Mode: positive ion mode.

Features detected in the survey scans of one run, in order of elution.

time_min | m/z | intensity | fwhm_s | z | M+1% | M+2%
14.69 | 245.878 | 2.7e1 | 5 | - | - | -
14.69 | 443.335 | 1.8e1 | 5 | - | - | -
14.69 | 614.561 | 1.8e1 | 2 | - | - | -
14.69 | 270.096 | 1.8e1 | 7 | - | - | -
14.70 | 465.258 | 6.7e1 | 7 | - | - | -
14.70 | 534.509 | 4.0e1 | 5 | - | - | -
14.70 | 492.449 | 3.2e1 | 6 | - | - | -
14.70 | 484.480 | 2.3e1 | 5 | - | - | -
14.70 | 100.010 | 2.0e1 | 10 | - | - | -
14.71 | 182.962 | 7.2e1 | 3 | - | - | -
14.71 | 496.481 | 4.6e1 | 11 | - | - | -
14.71 | 554.569 | 2.7e1 | 3 | - | - | -
14.71 | 138.975 | 2.1e1 | 7 | - | - | -
14.72 | 590.565 | 3.5e1 | 14 | - | - | -
14.72 | 512.511 | 2.6e1 | 5 | - | - | -
14.72 | 660.641 | 2.3e1 | 5 | - | - | -
14.72 | 495.485 | 1.6e1 | 4 | - | - | -
14.73 | 606.594 | 3.9e1 | 10 | - | - | -
14.73 | 594.590 | 3.4e1 | 6 | - | - | -
14.73 | 560.518 | 3.2e1 | 3 | 1 | 25 | -
14.73 | 610.634 | 2.7e1 | 7 | - | - | -
14.73 | 588.534 | 1.7e1 | 3 | - | - | -
14.73 | 676.693 | 1.6e1 | 6 | - | - | -
14.73 | 651.655 | 1.4e1 | 4 | - | - | -
14.74 | 508.485 | 5.2e1 | 6 | 1 | 41 | -
14.74 | 636.649 | 3.6e1 | 5 | - | - | -
14.74 | 115.966 | 2.6e1 | 6 | - | - | -
14.74 | 596.594 | 2.5e1 | 5 | - | - | -
14.74 | 469.465 | 1.6e1 | 6 | - | - | -
14.74 | 527.554 | 1.5e1 | 3 | - | - | -
14.74 | 647.633 | 1.4e1 | 9 | - | - | -
14.75 | 546.507 | 3.1e1 | 4 | - | - | -
14.75 | 484.490 | 2.5e1 | 3 | - | - | -
14.75 | 584.507 | 1.9e1 | 5 | - | - | -
14.76 | 454.445 | 2.2e1 | 8 | - | - | -
14.76 | 521.495 | 2.0e1 | 9 | - | - | -
14.76 | 549.508 | 1.8e1 | 9 | - | - | -
14.76 | 399.300 | 1.6e1 | 4 | - | - | -
14.76 | 482.461 | 4.0e1 | 6 | - | - | -
14.76 | 355.289 | 1.5e1 | 4 | - | - | -
14.76 | 639.644 | 1.4e1 | 4 | - | - | -
14.77 | 494.468 | 4.9e1 | 8 | - | - | -
14.77 | 478.433 | 2.8e1 | 11 | - | - | -
14.77 | 596.612 | 2.6e1 | 3 | - | - | -
14.77 | 664.666 | 2.2e1 | 7 | - | - | -
14.77 | 241.888 | 2.1e1 | 9 | - | - | -
14.77 | 137.966 | 1.9e1 | 11 | - | - | -
14.77 | 609.613 | 1.7e1 | 7 | - | - | -
14.77 | 607.590 | 1.5e1 | 5 | - | - | -
14.77 | 154.967 | 1.4e1 | 4 | - | - | -
14.78 | 520.484 | 5.1e1 | 18 | - | - | -
14.78 | 580.582 | 3.3e1 | 5 | - | - | -
14.78 | 245.885 | 3.3e1 | 4 | - | - | -
14.78 | 478.442 | 2.8e1 | 9 | - | - | -
14.78 | 535.503 | 2.4e1 | 15 | - | - | -
14.78 | 586.526 | 1.6e1 | 7 | - | - | -
14.78 | 464.424 | 1.5e1 | 4 | - | - | -
14.78 | 652.683 | 1.4e1 | 3 | - | - | -
14.79 | 564.546 | 3.9e1 | 8 | - | - | -
14.79 | 311.259 | 3.5e1 | 6 | - | - | -
14.79 | 550.539 | 3.4e1 | 5 | - | - | -
14.79 | 624.638 | 2.2e1 | 3 | - | - | -
14.79 | 110.017 | 2.2e1 | 13 | - | - | -
14.79 | 635.626 | 1.7e1 | 4 | - | - | -
14.79 | 497.502 | 1.6e1 | 5 | - | - | -
14.79 | 457.318 | 1.5e1 | 5 | - | - | -
14.80 | 504.450 | 3.4e1 | 11 | - | - | -
14.80 | 638.619 | 1.3e1 | 5 | - | - | -
14.81 | 588.550 | 2.8e1 | 3 | - | - | -
14.82 | 544.487 | 2.8e1 | 10 | - | - | -
14.82 | 558.499 | 2.7e1 | 10 | - | - | -
14.82 | 648.638 | 2.4e1 | 4 | - | - | -
14.82 | 523.501 | 2.1e1 | 8 | - | - | -
14.82 | 521.489 | 1.9e1 | 4 | - | - | -
14.82 | 553.554 | 1.8e1 | 5 | - | - | -
14.82 | 674.650 | 1.7e1 | 5 | - | - | -
14.82 | 399.312 | 1.7e1 | 6 | - | - | -
14.82 | 582.584 | 4.0e1 | 5 | - | - | -
14.82 | 546.495 | 3.8e1 | 5 | - | - | -
14.83 | 311.253 | 3.8e1 | 4 | - | - | -
14.83 | 466.438 | 2.6e1 | 7 | - | - | -
14.83 | 581.594 | 2.2e1 | 3 | - | - | -
14.83 | 144.985 | 2.0e1 | 4 | - | - | -
14.83 | 656.604 | 2.0e1 | 4 | - | - | -
14.83 | 661.642 | 1.5e1 | 3 | - | - | -
14.83 | 642.599 | 1.4e1 | 6 | - | - | -
14.83 | 668.609 | 1.4e1 | 5 | - | - | -
14.84 | 552.550 | 4.5e1 | 4 | - | - | -
14.84 | 554.557 | 4.0e1 | 6 | - | - | -
14.84 | 620.615 | 3.5e1 | 6 | - | - | -
14.84 | 626.631 | 1.3e1 | 5 | - | - | -
14.84 | 625.663 | 1.3e1 | 7 | - | - | -
14.85 | 508.490 | 6.1e1 | 4 | - | - | -
14.85 | 634.620 | 3.4e1 | 9 | - | - | -
14.85 | 528.527 | 2.1e1 | 4 | - | - | -
14.85 | 595.595 | 2.1e1 | 3 | - | - | -
14.85 | 530.473 | 1.9e1 | 5 | - | - | -
14.85 | 453.788 | 1.7e1 | 5 | - | - | -
14.85 | 502.432 | 1.3e1 | 6 | - | - | -
14.86 | 494.471 | 5.3e1 | 5 | - | - | -
14.86 | 524.519 | 5.1e1 | 8 | - | - | -
14.86 | 468.452 | 3.2e1 | 11 | - | - | -
14.86 | 165.989 | 2.4e1 | 6 | - | - | -
14.86 | 495.464 | 2.2e1 | 8 | - | - | -
14.87 | 568.571 | 2.8e1 | 5 | - | - | -
14.87 | 619.617 | 1.8e1 | 5 | - | - | -
14.87 | 595.584 | 1.8e1 | 9 | - | - | -
14.87 | 598.639 | 1.6e1 | 7 | - | - | -
14.87 | 547.505 | 1.5e1 | 3 | - | - | -
14.87 | 540.548 | 3.8e1 | 7 | - | - | -
14.87 | 551.545 | 2.3e1 | 9 | - | - | -
14.87 | 614.566 | 2.2e1 | 6 | - | - | -
14.87 | 586.534 | 2.2e1 | 3 | - | - | -
14.87 | 527.244 | 2.1e1 | 5 | - | - | -
14.87 | 286.901 | 1.9e1 | 8 | - | - | -
14.87 | 158.966 | 1.6e1 | 5 | - | - | -
14.88 | 245.883 | 3.1e1 | 6 | - | - | -
14.88 | 662.657 | 2.8e1 | 11 | - | - | -
14.88 | 454.433 | 1.8e1 | 6 | - | - | -
14.88 | 565.534 | 1.7e1 | 2 | - | - | -
14.88 | 100.956 | 1.4e1 | 4 | - | - | -
14.89 | 536.514 | 5.5e1 | 6 | - | - | -
14.89 | 101.072 | 4.2e1 | 16 | - | - | -
14.89 | 588.543 | 3.1e1 | 7 | 1 | 45 | -
14.89 | 660.649 | 2.5e1 | 7 | - | - | -
14.89 | 630.591 | 2.4e1 | 3 | - | - | -
14.90 | 508.485 | 5.4e1 | 6 | - | - | -
14.90 | 562.535 | 4.5e1 | 10 | 1 | 52 | -
14.90 | 576.552 | 4.5e1 | 8 | - | - | -
14.90 | 646.634 | 2.9e1 | 3 | - | - | -
14.90 | 511.497 | 2.3e1 | 5 | - | - | -
14.90 | 674.659 | 2.3e1 | 6 | - | - | -
14.90 | 533.492 | 1.9e1 | 6 | - | - | -
14.90 | 137.969 | 1.8e1 | 4 | - | - | -
14.90 | 442.435 | 1.7e1 | 8 | - | - | -
14.90 | 654.596 | 1.7e1 | 7 | - | - | -
14.90 | 513.525 | 1.6e1 | 6 | - | - | -
14.90 | 659.628 | 1.2e1 | 5 | - | - | -
14.91 | 575.528 | 2.6e1 | 6 | - | - | -
14.91 | 607.595 | 2.4e1 | 5 | - | - | -
14.92 | 618.594 | 4.4e1 | 13 | - | - | -
14.92 | 620.606 | 4.4e1 | 6 | - | - | -
14.92 | 546.502 | 4.3e1 | 5 | - | - | -
14.92 | 634.630 | 3.5e1 | 5 | - | - | -
14.92 | 560.508 | 3.4e1 | 5 | - | - | -
14.92 | 537.523 | 2.8e1 | 6 | - | - | -
14.92 | 470.469 | 2.6e1 | 5 | - | - | -
14.92 | 456.457 | 2.3e1 | 3 | - | - | -
14.92 | 615.562 | 1.8e1 | 5 | - | - | -
14.93 | 243.886 | 7.6e1 | 24 | - | - | -
14.93 | 496.486 | 5.7e1 | 6 | - | - | -
14.93 | 484.478 | 2.9e1 | 5 | - | - | -
14.93 | 521.497 | 2.8e1 | 5 | - | - | -
14.93 | 664.672 | 2.7e1 | 4 | - | - | -
14.93 | 567.575 | 2.5e1 | 6 | - | - | -
14.93 | 270.093 | 2.3e1 | 3 | - | - | -
14.93 | 114.014 | 1.8e1 | 10 | - | - | -
14.93 | 241.887 | 2.4e1 | 6 | - | - | -
14.93 | 649.653 | 1.9e1 | 4 | - | - | -
14.93 | 516.445 | 1.9e1 | 6 | - | - | -
14.94 | 492.464 | 3.6e1 | 3 | - | - | -
14.94 | 284.914 | 3.5e1 | 6 | - | - | -
14.94 | 632.610 | 3.5e1 | 7 | 1 | 66 | -
14.94 | 142.990 | 3.4e1 | 12 | - | - | -
14.94 | 577.556 | 2.5e1 | 4 | - | - | -
14.94 | 523.498 | 2.3e1 | 3 | - | - | -
14.94 | 547.498 | 1.8e1 | 4 | - | - | -
14.94 | 597.615 | 1.6e1 | 6 | - | - | -
14.94 | 464.437 | 1.6e1 | 4 | - | - | -
14.94 | 615.574 | 1.5e1 | 3 | - | - | -
14.94 | 338.341 | 1.2e1 | 10 | - | - | -
14.95 | 524.515 | 5.1e1 | 5 | - | - | -
14.95 | 565.548 | 3.0e1 | 4 | - | - | -
14.95 | 716.691 | 1.7e1 | 9 | - | - | -
14.95 | 158.959 | 1.7e1 | 4 | - | - | -
14.95 | 442.435 | 1.7e1 | 8 | - | - | -
14.96 | 110.020 | 2.8e1 | 4 | - | - | -
14.96 | 270.098 | 2.2e1 | 8 | - | - | -
14.97 | 492.464 | 3.6e1 | 3 | - | - | -
14.97 | 507.272 | 2.3e1 | 5 | - | - | -
14.97 | 581.571 | 2.2e1 | 7 | - | - | -
14.97 | 686.673 | 1.6e1 | 7 | - | - | -
14.97 | 631.606 | 1.6e1 | 5 | - | - | -
14.98 | 648.631 | 4.1e1 | 4 | - | - | -
14.98 | 602.570 | 2.8e1 | 4 | - | - | -
14.98 | 500.515 | 2.3e1 | 4 | - | - | -
14.98 | 623.622 | 2.3e1 | 9 | - | - | -
14.98 | 675.672 | 1.4e1 | 4 | - | - | -
14.98 | 578.559 | 6.2e1 | 4 | - | - | -
14.98 | 532.478 | 4.3e1 | 5 | - | - | -
14.98 | 616.584 | 3.3e1 | 12 | - | - | -
14.98 | 607.588 | 2.4e1 | 4 | - | - | -
14.98 | 497.477 | 2.2e1 | 2 | - | - | -
14.98 | 528.544 | 2.2e1 | 4 | - | - | -
14.98 | 678.683 | 2.0e1 | 5 | - | - | -
14.98 | 456.453 | 1.8e1 | 2 | - | - | -
14.98 | 647.439 | 1.6e1 | 5 | - | - | -
14.99 | 506.467 | 5.0e1 | 7 | - | - | -
14.99 | 498.503 | 3.9e1 | 20 | - | - | -
14.99 | 582.588 | 3.8e1 | 4 | - | - | -
